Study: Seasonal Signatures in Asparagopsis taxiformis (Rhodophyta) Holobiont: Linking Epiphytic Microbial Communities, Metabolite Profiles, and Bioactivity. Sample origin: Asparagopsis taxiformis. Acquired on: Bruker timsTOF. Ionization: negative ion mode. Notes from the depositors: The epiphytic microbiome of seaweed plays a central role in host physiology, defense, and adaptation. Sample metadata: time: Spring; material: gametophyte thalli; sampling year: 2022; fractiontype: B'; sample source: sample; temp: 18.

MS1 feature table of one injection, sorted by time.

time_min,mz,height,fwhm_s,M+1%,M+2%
11.32,391.021,2.3e3,11,-,-
11.32,305.004,1.5e3,8,-,-
11.37,423.421,2.0e3,28,-,-
11.38,199.897,1.5e3,39,-,-
11.38,420.188,1.2e3,10,-,-
11.43,720.296,2.0e3,13,-,-
11.51,237.916,1.9e3,30,-,-
11.52,376.856,1.3e3,7,-,-
11.54,378.852,1.7e3,19,-,-
11.54,239.912,1.5e3,14,-,-
11.59,624.476,2.5e3,22,-,-
11.59,234.921,2.2e3,31,-,-
11.59,174.954,1.9e3,14,-,-
11.61,156.943,2.3e3,12,-,-
11.64,411.257,2.3e3,20,-,-
11.64,176.884,1.9e3,22,-,-
11.66,280.868,2.3e3,18,-,-
11.66,180.927,2.1e3,26,-,-
11.66,120.923,1.8e3,6,-,-
11.66,305.032,1.8e3,9,-,-
11.66,161.101,1.6e3,10,-,-
11.69,123.969,2.4e3,10,-,-
11.69,322.876,2.4e3,12,-,-
11.69,440.814,1.5e3,8,-,-
11.69,338.761,1.3e3,6,-,-
11.71,242.904,2.6e3,11,-,-
11.71,438.818,2.4e3,17,-,-
11.71,500.779,2.2e3,10,-,-
11.71,340.833,1.8e3,9,-,-
11.71,124.966,1.8e3,7,-,-
11.71,358.844,1.8e3,19,-,-
11.71,214.859,1.5e3,7,-,-
11.71,316.779,1.3e3,5,-,-
11.73,279.871,2.5e3,18,-,-
11.73,420.806,2.2e3,13,-,-
11.73,466.804,2.1e3,10,-,-
11.73,199.851,1.4e3,12,-,-
11.75,160.935,2.4e3,15,-,-
11.77,178.844,2.3e3,15,-,-
11.77,138.890,1.4e3,11,-,-
11.79,294.832,2.0e3,8,-,-
11.79,180.842,1.8e3,9,-,-
11.79,227.830,1.8e3,11,-,-
11.83,134.973,1.7e3,16,-,-
11.84,236.862,1.5e3,9,-,-
11.88,344.849,1.3e3,7,-,-
11.90,302.834,1.6e3,11,-,-
11.90,188.905,1.6e3,22,-,-
11.92,116.972,1.9e3,22,-,-
11.92,119.947,1.7e3,7,-,-
11.92,342.827,1.6e3,10,-,-
11.94,410.822,1.4e3,5,-,-
11.96,288.888,1.3e3,12,-,-
11.97,429.213,2.5e3,15,-,-
11.97,248.895,1.6e3,12,-,-
11.99,458.827,2.2e3,45,-,-
11.99,118.952,2.1e3,66,-,-
11.99,475.178,1.6e3,4,-,-
11.99,394.852,1.3e3,18,-,-
12.01,236.870,2.1e3,16,-,-
12.01,339.003,1.3e3,9,-,-
12.03,156.895,2.4e3,23,-,-
12.03,160.893,2.3e3,19,-,-
12.03,260.850,1.4e3,6,-,-
12.03,498.819,1.1e3,13,-,-
12.07,340.798,1.6e3,11,-,-
12.07,164.896,1.4e3,8,-,-
12.07,158.893,1.4e3,9,-,-
12.09,300.810,1.5e3,32,-,-
12.12,159.894,2.0e3,18,-,-
12.16,428.862,1.8e3,10,-,-
12.16,293.176,1.5e3,9,-,-
12.20,166.957,1.5e3,24,-,-
12.21,718.762,2.4e3,21,-,-
12.21,522.806,1.9e3,26,-,-
12.21,384.877,1.5e3,19,-,-
12.21,216.934,1.5e3,9,-,-
12.21,423.819,1.5e3,25,-,-
12.23,824.725,2.4e3,23,-,-
12.23,244.906,2.0e3,63,-,-
12.23,562.800,1.6e3,23,-,-
12.23,428.837,1.5e3,16,-,-
12.23,602.760,1.4e3,8,-,-
12.23,668.732,1.3e3,11,-,-
12.25,310.936,2.2e3,47,-,-
12.25,562.768,2.0e3,29,-,-
12.25,403.822,1.8e3,23,-,-
12.25,540.820,1.8e3,26,-,-
12.25,640.783,1.2e3,9,-,-
12.27,474.848,1.3e3,20,-,-
12.28,375.855,2.5e3,21,-,-
12.28,246.943,2.5e3,41,-,-
12.28,395.851,1.8e3,25,-,-
12.28,580.813,1.5e3,28,-,-
12.28,245.875,1.3e3,12,-,-
12.30,416.900,2.3e3,42,-,-
12.30,184.968,1.6e3,24,-,-
12.32,496.796,2.6e3,35,-,-
12.32,310.878,2.5e3,64,-,-
12.32,401.871,1.8e3,29,-,-
12.32,384.877,1.5e3,19,-,-
12.32,394.852,1.2e3,5,-,-
12.33,482.872,1.4e3,21,-,-
12.35,204.913,2.1e3,81,-,-
12.35,434.855,2.0e3,39,-,-
12.37,270.943,2.0e3,52,-,-
12.37,134.973,1.3e3,9,-,-
12.37,328.889,1.2e3,16,-,-
12.39,368.849,2.1e3,37,-,-
12.40,204.971,1.8e3,44,-,-
12.45,220.914,1.6e3,49,-,-
12.47,216.854,1.2e3,9,-,-
12.49,436.844,1.7e3,40,-,-
12.49,328.884,1.4e3,13,-,-
12.51,370.873,2.0e3,77,-,-
12.57,264.909,2.4e3,74,-,-
12.63,330.880,1.3e3,23,-,-
12.73,273.884,1.6e3,61,-,-
12.75,434.851,1.4e3,25,-,-
12.76,224.916,1.9e3,70,-,-
12.83,134.973,1.3e3,10,-,-
12.87,350.870,1.8e3,27,-,-
12.95,198.936,1.1e3,9,-,-
13.12,204.971,1.0e3,6,-,-
13.45,204.971,1.9e3,34,-,-
13.50,288.888,1.6e3,34,-,-
13.52,376.907,1.7e3,17,-,-
13.55,394.851,2.6e3,49,-,-
13.59,500.815,1.6e3,15,-,-
13.59,456.835,1.3e3,7,-,-
13.61,506.833,2.5e3,30,-,-
13.61,350.870,2.4e3,43,-,-
13.61,416.842,2.4e3,34,-,-
13.61,434.846,2.0e3,38,-,-
13.61,270.943,1.6e3,35,-,-
13.61,220.914,1.6e3,44,-,-
13.65,244.906,2.4e3,46,-,-
13.69,166.958,1.5e3,17,-,-
13.71,407.016,2.5e3,10,-,-
13.71,343.063,1.8e3,6,-,-
13.73,341.045,1.8e3,6,-,-
13.73,447.009,1.3e3,8,-,-
13.75,321.082,1.8e3,6,-,-
13.77,184.968,1.4e3,17,-,-
13.79,310.878,2.1e3,48,-,-
13.81,456.804,2.4e3,36,-,-
13.83,261.026,1.7e3,8,-,-
13.83,237.099,1.5e3,7,-,-
13.86,161.100,1.6e3,10,-,-
13.88,392.855,1.4e3,12,-,-
13.90,156.943,1.4e3,35,-,-
13.91,544.967,2.0e3,4,-,-
13.91,260.849,1.5e3,14,-,-
13.91,245.875,1.4e3,10,-,-
13.91,496.796,1.3e3,10,-,-
13.97,206.155,2.4e3,4,-,-
13.97,300.811,2.1e3,35,-,-
14.00,311.169,2.3e3,4,-,-
14.06,305.215,2.3e3,6,-,-
14.06,116.973,1.4e3,19,-,-
14.06,278.829,1.3e3,16,-,-
14.09,325.184,2.5e3,5,-,-
14.09,286.891,1.9e3,36,-,-
14.09,115.921,1.2e3,18,-,-
14.15,156.955,1.3e3,8,-,-
14.16,196.869,2.5e3,59,-,-
14.20,261.060,1.5e3,21,-,-
14.20,507.191,1.1e3,10,-,-
14.22,180.926,1.5e3,25,-,-
14.26,339.236,1.5e3,12,-,-
14.27,706.436,1.4e3,15,-,-
14.35,421.148,1.3e3,9,-,-
14.37,343.268,2.2e3,32,-,-
14.37,383.174,1.6e3,13,-,-
14.38,625.480,2.3e3,31,-,-
14.38,391.310,1.3e3,19,-,-
14.40,589.503,2.5e3,42,-,-
14.40,688.581,2.2e3,25,-,-
14.40,240.079,2.0e3,35,-,-
14.40,534.353,1.4e3,19,-,-
14.40,365.219,1.2e3,9,-,-
14.40,591.463,1.1e3,8,-,-
14.42,626.475,2.2e3,30,-,-
14.42,225.186,2.1e3,4,-,-
14.42,443.142,2.1e3,47,-,-
14.42,130.944,2.0e3,33,-,-
14.42,115.921,1.5e3,16,-,-
14.42,587.339,1.3e3,17,-,-
14.43,135.895,2.5e3,46,-,-
14.43,465.224,2.3e3,33,-,-
14.43,327.180,1.6e3,20,-,-
14.43,312.291,1.5e3,27,-,-
14.43,100.926,1.4e3,9,-,-
14.45,468.289,2.4e3,38,-,-
14.45,449.294,2.0e3,25,-,-
14.45,520.393,1.7e3,20,-,-
14.45,697.553,1.3e3,10,-,-
14.47,605.479,2.5e3,31,-,-
14.49,453.271,2.4e3,30,-,-
14.49,213.186,2.2e3,7,-,-
14.50,617.482,2.0e3,26,-,-
14.50,176.884,1.7e3,25,-,-
14.55,676.270,1.7e3,22,-,-
14.57,236.916,2.4e3,25,-,-
14.57,119.947,1.4e3,6,-,-
14.59,701.327,1.3e3,19,-,-
14.61,198.896,2.0e3,35,-,-
14.64,686.309,1.8e3,19,-,-
14.64,221.067,1.6e3,45,-,-
14.64,299.044,1.5e3,23,-,-
14.66,156.955,1.6e3,13,-,-
14.68,200.892,1.4e3,10,-,-
14.70,158.939,1.5e3,34,-,-
14.70,119.947,1.2e3,14,-,-
14.70,238.912,1.2e3,7,-,-
14.72,469.238,1.5e3,37,-,-
14.81,261.060,1.7e3,18,-,-
